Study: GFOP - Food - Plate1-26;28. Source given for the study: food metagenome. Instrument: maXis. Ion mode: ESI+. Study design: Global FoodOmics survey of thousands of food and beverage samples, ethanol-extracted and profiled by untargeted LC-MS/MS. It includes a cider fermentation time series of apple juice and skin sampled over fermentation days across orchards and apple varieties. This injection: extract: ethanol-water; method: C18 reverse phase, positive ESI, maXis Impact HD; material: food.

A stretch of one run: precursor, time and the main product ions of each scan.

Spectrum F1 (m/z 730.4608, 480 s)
89.0618: 401
133.0881: 740
177.1165: 416
243.1258: 158
261.1342: 135
270.3213: 137
283.2696: 4124
284.2743: 1058
305.1633: 156
311.1949: 210
329.2054: 201
349.1897: 204
367.2227: 290
375.2086: 129
437.2453: 308
481.2778: 290
525.3006: 228
727.4513: 1324
727.9482: 703
728.4488: 493
728.9403: 137
730.4568: 10000

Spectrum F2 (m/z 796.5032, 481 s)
89.0624: 536
133.0897: 1155
177.1171: 421
283.2701: 5259
284.2738: 919
393.2229: 237
427.3137: 167
437.2468: 241
481.2756: 340
525.3009: 295
793.4921: 978
793.9938: 985
794.4919: 598
794.9948: 253
796.4999: 10000

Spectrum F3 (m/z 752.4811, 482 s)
89.0620: 449
133.0895: 914
177.1163: 443
184.0783: 201
283.2702: 5791
284.2740: 1179
287.1546: 175
331.1841: 184
437.2490: 228
481.2742: 361
525.2969: 248
749.4630: 1027
749.9648: 988
750.4667: 401
750.9677: 206
752.4713: 10000

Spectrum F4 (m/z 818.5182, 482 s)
89.0628: 439
133.0892: 1058
177.1158: 490
184.0757: 346
283.2697: 5327
284.2742: 1097
305.1652: 174
349.1917: 212
375.2129: 164
393.2205: 183
437.2444: 189
481.2742: 344
525.3024: 277
569.3313: 210
815.5035: 974
816.0074: 963
816.5054: 517
817.0084: 277
818.5118: 10000

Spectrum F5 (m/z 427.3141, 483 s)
85.0317: 678
97.0315: 8687
99.0477: 591
109.0312: 884
127.0416: 2261
145.0548: 293
427.3139: 10000

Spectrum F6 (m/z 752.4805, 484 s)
89.0634: 534
133.0895: 1121
155.0757: 241
177.1161: 537
184.0778: 229
283.2706: 6655
284.2737: 1447
331.1827: 231
437.2466: 276
481.2735: 264
525.2997: 261
749.4645: 1171
749.9651: 908
750.4678: 476
752.4714: 10000

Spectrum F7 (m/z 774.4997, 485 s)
89.0629: 833
133.0894: 1873
177.1166: 692
283.2704: 10000
284.2744: 2141
481.2748: 309
525.3030: 346
771.4765: 1674
771.9787: 1579
772.4774: 781
772.9819: 368

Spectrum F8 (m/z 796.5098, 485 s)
89.0626: 684
133.0893: 1517
177.1159: 756
283.2705: 8535
284.2734: 1847
481.2749: 326
525.3021: 335
793.4921: 1378
793.9941: 1218
794.4930: 777
796.4992: 10000

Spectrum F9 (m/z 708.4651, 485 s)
89.0628: 828
133.0895: 1788
177.1162: 697
243.1274: 329
283.2706: 10000
284.2734: 1946
315.1560: 512
331.1842: 390
395.1265: 790
481.2747: 543
705.4361: 2206
705.9370: 1708
706.4408: 783

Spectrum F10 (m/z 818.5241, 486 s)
89.0630: 550
133.0892: 1436
177.1159: 579
283.2708: 8311
284.2740: 1791
437.2483: 251
525.3015: 287
815.5038: 1278
816.0074: 1309
816.5074: 688
817.0043: 273
818.5128: 10000

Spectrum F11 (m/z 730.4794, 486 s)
89.0631: 907
133.0892: 1694
177.1166: 613
243.1489: 371
283.2707: 10000
284.2736: 2104
374.2674: 2275
374.7685: 1317
375.2661: 387
377.2754: 1638
378.2792: 405
727.4500: 2085
727.9509: 1706
728.4530: 803

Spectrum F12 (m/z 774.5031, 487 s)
89.0632: 600
133.0893: 1753
177.1161: 659
283.2706: 10000
284.2737: 2264
481.2758: 348
771.4769: 1818
771.9790: 1835
772.4813: 857
772.9801: 358

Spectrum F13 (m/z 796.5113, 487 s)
89.0628: 640
133.0892: 1620
177.1166: 623
255.2387: 388
283.2704: 9624
284.2736: 2007
441.2498: 352
793.4899: 1589
793.9938: 1670
794.4907: 756
794.9956: 317
796.4996: 10000

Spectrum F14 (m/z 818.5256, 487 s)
89.0632: 667
133.0894: 1551
177.1177: 561
184.0788: 318
283.2704: 10000
284.2737: 2250
815.5057: 1917
816.0063: 1722
816.5100: 909
817.0090: 368

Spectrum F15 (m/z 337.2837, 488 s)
67.0580: 1746
69.0726: 977
79.0584: 1582
81.0737: 7881
83.0888: 1414
91.0571: 861
93.0721: 3142
95.0890: 10000
96.0925: 867
97.1065: 844
105.0736: 1815
107.0878: 1483
109.1041: 4670
119.0898: 3445
121.1055: 2019
123.1195: 1647
133.1063: 2333
135.1195: 2083
147.1206: 1292
149.1352: 721
161.1392: 937
337.2825: 8398

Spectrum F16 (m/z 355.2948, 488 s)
81.0728: 4529
93.0742: 2130
95.0895: 10000
105.0730: 1588
107.0889: 2991
109.1042: 7969
119.0889: 3450
121.1044: 4233
123.1209: 3750
133.1052: 5103
135.1202: 3413
137.1369: 3281
147.1210: 4919
149.1370: 2285
151.1502: 1567
161.1371: 4275
163.1548: 3909
175.1542: 2920
245.2335: 6294
263.2443: 8770
264.2461: 1934
337.2823: 3301

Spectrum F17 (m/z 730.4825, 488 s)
89.0632: 682
133.0896: 1361
177.1167: 637
283.2712: 10000
284.2750: 1967
285.2762: 322
374.2693: 416
377.2764: 331
727.4511: 2054
727.9543: 1661
728.4550: 727

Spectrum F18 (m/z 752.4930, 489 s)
89.0630: 647
133.0896: 1658
177.1176: 706
283.2711: 10000
284.2746: 2019
749.4653: 1919
749.9666: 1559
750.4702: 804

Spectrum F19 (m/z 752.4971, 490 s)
89.0639: 496
133.0901: 1278
177.1178: 545
283.2719: 10000
284.2759: 2037
749.4680: 1973
749.9699: 1443
750.4731: 780
750.9727: 315

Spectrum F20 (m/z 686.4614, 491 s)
89.0628: 534
133.0904: 1215
177.1167: 545
283.2720: 10000
284.2760: 2195
331.1867: 332
683.4258: 1809
683.9279: 1261
684.4273: 645

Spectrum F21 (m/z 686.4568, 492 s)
89.0633: 640
133.0896: 1322
177.1155: 486
283.2712: 10000
284.2748: 2174
683.4276: 1084
683.9291: 721
684.4264: 392

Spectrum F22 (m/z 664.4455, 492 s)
89.0627: 625
133.0904: 1140
177.1173: 576
283.2711: 10000
284.2745: 1927
287.1567: 364
331.1852: 300
356.1149: 391
661.4109: 785
661.9125: 405

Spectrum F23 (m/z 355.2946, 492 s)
81.0732: 3359
93.0734: 1865
95.0890: 6240
107.0886: 2347
109.1047: 5742
119.0889: 1908
121.1049: 3069
123.1201: 3708
133.1049: 3638
135.1208: 2739
137.1364: 2415
147.1207: 3403
149.1368: 2627
151.1521: 1294
161.1372: 3694
163.1526: 2593
175.1526: 2458
189.1692: 1357
245.2330: 6006
263.2442: 10000
264.2477: 1627
337.2831: 2725

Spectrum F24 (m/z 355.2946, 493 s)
81.0734: 5254
93.0732: 2429
95.0888: 10000
105.0735: 1708
107.0891: 2871
109.1048: 7461
119.0891: 3169
121.1049: 4148
123.1204: 4375
133.1053: 4590
135.1207: 2839
137.1363: 2786
147.1208: 4199
149.1367: 2903
151.1523: 1758
161.1370: 3972
163.1526: 3086
175.1530: 2881
245.2330: 6001
263.2443: 9707
264.2479: 1503
337.2838: 2134

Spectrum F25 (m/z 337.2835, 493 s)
67.0582: 1497
79.0571: 1635
81.0733: 5938
83.0891: 1294
91.0578: 1659
93.0732: 2267
95.0886: 8457
105.0736: 1876
107.0891: 1906
109.1048: 5010
119.0890: 2200
121.1047: 1951
123.1211: 1954
133.1056: 2864
135.1199: 1343
137.1369: 1021
147.1210: 1929
149.1367: 872
161.1362: 1100
175.1538: 935
263.2450: 1433
337.2832: 10000

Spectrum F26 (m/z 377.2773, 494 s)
79.0584: 278
81.0745: 483
89.0626: 543
95.0906: 745
109.1033: 464
131.0052: 2135
133.0904: 891
137.1360: 348
149.0160: 3145
153.0078: 319
167.0283: 950
195.1286: 1121
263.2460: 362
319.2037: 912
320.2062: 1034
337.2154: 6646
338.2186: 3647
339.2224: 872
341.2017: 284
355.2265: 1471
356.2286: 392
377.2771: 10000

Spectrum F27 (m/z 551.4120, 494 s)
95.0892: 538
109.1044: 380
131.0059: 1257
149.0166: 2269
167.0272: 1339
197.1253: 2979
206.1303: 3398
243.1493: 1625
263.2448: 858
283.2704: 469
319.2044: 1404
337.2145: 7202
337.2847: 729
338.2174: 1415
355.2261: 1176
374.2686: 10000
374.7708: 5840
375.2713: 1479
393.2441: 910

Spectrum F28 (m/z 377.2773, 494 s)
81.0722: 467
89.0622: 1604
95.0903: 724
109.1041: 575
112.0319: 616
112.9951: 449
131.0053: 2460
133.0904: 1730
149.0174: 1975
167.0290: 1742
195.1302: 1053
319.2005: 1209
320.2074: 766
337.2132: 6279
338.2166: 1837
341.2107: 610
355.2271: 1101
377.2789: 10000

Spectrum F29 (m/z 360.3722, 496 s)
91.0570: 3757
92.0615: 305
268.3070: 8628
269.3108: 1427
360.3722: 10000

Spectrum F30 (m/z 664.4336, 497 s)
89.0634: 534
133.0890: 905
177.1173: 373
184.0780: 464
283.2708: 10000
284.2735: 2258
661.4108: 2368
661.9108: 1597
662.4111: 792

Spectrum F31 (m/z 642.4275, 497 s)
89.0617: 403
133.0894: 975
155.0738: 302
177.1171: 350
283.2708: 10000
284.2743: 2437
639.3978: 2467
639.8979: 1957
640.3998: 824
640.8973: 318

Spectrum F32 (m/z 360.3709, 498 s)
91.0571: 3682
92.0599: 408
268.2527: 223
268.3056: 7378
269.3077: 1231
360.3710: 10000

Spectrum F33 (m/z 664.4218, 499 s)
89.0625: 226
133.0894: 408
177.1169: 212
184.0763: 1040
235.1503: 394
283.2700: 5464
284.2744: 1069
377.2764: 331
450.3207: 3330
450.8226: 1840
451.3232: 519
661.4111: 771
661.9096: 499
662.4138: 243
664.4163: 10000

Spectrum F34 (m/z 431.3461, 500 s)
81.0722: 310
83.0883: 526
93.0723: 361
95.0882: 776
97.1037: 581
107.0879: 504
109.1035: 736
111.1199: 357
121.1038: 1028
123.1194: 307
131.0729: 397
135.1194: 1293
149.1361: 671
247.2470: 909
265.2576: 1407
339.2965: 10000
340.3000: 2402
413.3351: 457

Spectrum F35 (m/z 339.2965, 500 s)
69.0721: 745
79.0569: 524
81.0730: 1340
83.0890: 2549
93.0726: 1006
95.0883: 2883
97.1036: 1120
107.0930: 935
109.1040: 2133
111.0844: 840
111.1202: 899
121.1039: 2174
135.1199: 2203
149.1382: 1042
339.2962: 10000

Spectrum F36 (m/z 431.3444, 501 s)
69.0733: 444
81.0723: 856
83.0876: 893
93.0715: 492
95.0878: 1354
97.1034: 775
107.0881: 671
109.1035: 1181
111.1186: 476
121.1038: 1460
123.1192: 395
131.0724: 550
135.1189: 1735
149.1348: 893
247.2461: 1120
265.2567: 1593
339.2954: 10000
340.2986: 2366
413.3329: 463

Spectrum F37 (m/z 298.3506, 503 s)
71.0880: 510
102.0933: 570
256.2668: 8018
257.2706: 2166
298.3496: 10000

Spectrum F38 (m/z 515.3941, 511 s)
112.0283: 1801
121.0337: 854
131.0011: 699
149.0113: 1201
167.0209: 498
184.0704: 353
223.0478: 2854
231.1420: 5688
232.1434: 363
240.1473: 930
313.2046: 1509
313.2721: 791
314.2101: 366
331.2145: 4348
332.2199: 712
350.2561: 10000
350.7581: 4521
351.2612: 1302
359.2630: 480
387.2410: 3040
388.2440: 463
405.2514: 1442

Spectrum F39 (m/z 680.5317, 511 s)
350.2561: 1609
350.7581: 781
353.2647: 10000
354.2680: 1512

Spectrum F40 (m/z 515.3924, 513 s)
95.0850: 462
112.0272: 2069
121.0325: 701
130.9996: 714
149.0112: 1261
167.0215: 863
223.0465: 2832
231.1410: 5415
240.1465: 1190
295.1917: 531
313.2039: 1740
313.2726: 777
314.2066: 381
331.2128: 4932
332.2164: 812
349.2223: 409
350.2545: 10000
350.7572: 4363
351.2583: 1105
387.2391: 2905
388.2427: 590
405.2477: 1621

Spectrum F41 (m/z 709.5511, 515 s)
184.0713: 377
233.1873: 529
244.1485: 565
311.2930: 1208
337.2702: 928
353.2631: 10000
354.2659: 1964
376.2679: 962
376.7715: 940
379.2785: 8628
380.2809: 2111
478.2866: 372

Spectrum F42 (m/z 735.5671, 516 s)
244.1480: 800
376.2691: 2131
376.7711: 1121
379.2779: 10000
380.2812: 2467

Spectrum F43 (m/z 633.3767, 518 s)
89.0596: 329
133.0853: 340
177.1105: 119
184.0715: 240
198.0911: 116
283.2605: 3281
284.2649: 530
311.2937: 1180
312.2962: 414
353.2693: 110
479.2409: 131
631.3774: 105
631.4373: 162
633.3761: 10000

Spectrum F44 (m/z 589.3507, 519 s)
89.0582: 185
133.0842: 379
182.0937: 326
283.2603: 5435
284.2637: 1247
285.2620: 202
311.2920: 399
313.2692: 263
589.3499: 10000

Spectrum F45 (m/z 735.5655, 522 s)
244.1482: 376
376.2687: 3188
376.7708: 1686
377.2715: 449
379.2772: 10000
380.2808: 2367

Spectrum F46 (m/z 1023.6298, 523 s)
133.0856: 85
283.2596: 777
284.2626: 482
285.2654: 90
1019.6779: 118
1020.6871: 60
1023.6315: 10000

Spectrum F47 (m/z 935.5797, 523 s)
283.2596: 339
284.2634: 237
931.6288: 53
935.5798: 10000

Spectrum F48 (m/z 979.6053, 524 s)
133.0843: 67
283.2598: 621
284.2629: 338
285.2676: 82
337.2704: 80
353.2655: 54
975.6533: 73
976.6606: 63
979.6055: 10000

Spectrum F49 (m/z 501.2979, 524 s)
89.0594: 327
133.0847: 475
283.2599: 10000
284.2630: 1934
498.2873: 320
498.7925: 332
501.2971: 2825

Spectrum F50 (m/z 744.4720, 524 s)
89.0593: 687
133.0842: 1488
155.0678: 316
177.1093: 736
311.2903: 10000
312.2941: 2252
331.1707: 305
375.1949: 305
741.4384: 922
741.9382: 808
742.4387: 377

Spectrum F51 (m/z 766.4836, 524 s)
89.0595: 604
133.0847: 1500
177.1098: 487
311.2905: 10000
312.2941: 2397
313.2959: 336
763.4503: 881
763.9530: 709
764.4527: 405

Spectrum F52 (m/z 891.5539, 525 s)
283.2599: 249
284.2632: 202
891.5542: 10000

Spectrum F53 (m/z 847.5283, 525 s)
283.2586: 196
284.2634: 164
311.2911: 155
847.5281: 10000

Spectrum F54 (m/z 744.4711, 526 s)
89.0594: 682
133.0839: 1316
177.1104: 507
311.2904: 10000
312.2944: 2322
313.2949: 328
600.4985: 316
741.4381: 759
741.9389: 724
742.4420: 357

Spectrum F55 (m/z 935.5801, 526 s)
89.0592: 370
133.0840: 1055
177.1090: 531
283.2593: 10000
284.2628: 2089
917.6285: 520
935.5802: 8306

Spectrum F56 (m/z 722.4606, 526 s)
89.0596: 565
133.0841: 1438
177.1101: 546
287.1451: 307
311.2902: 10000
312.2942: 2522
719.4240: 842
719.9258: 627
720.4273: 435

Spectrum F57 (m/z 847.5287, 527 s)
283.2596: 208
284.2631: 149
311.2905: 133
847.5289: 10000

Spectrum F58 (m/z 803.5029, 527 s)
283.2597: 111
284.2635: 103
311.2900: 145
803.5027: 10000

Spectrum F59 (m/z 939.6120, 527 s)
133.0840: 62
283.2594: 484
284.2628: 354
285.2653: 52
935.5811: 58
935.6587: 82
936.5853: 68
936.6595: 70
939.6110: 10000

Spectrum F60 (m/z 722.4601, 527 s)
89.0596: 479
133.0844: 1492
177.1101: 638
311.2907: 10000
312.2940: 2344
719.4262: 820
719.9274: 798
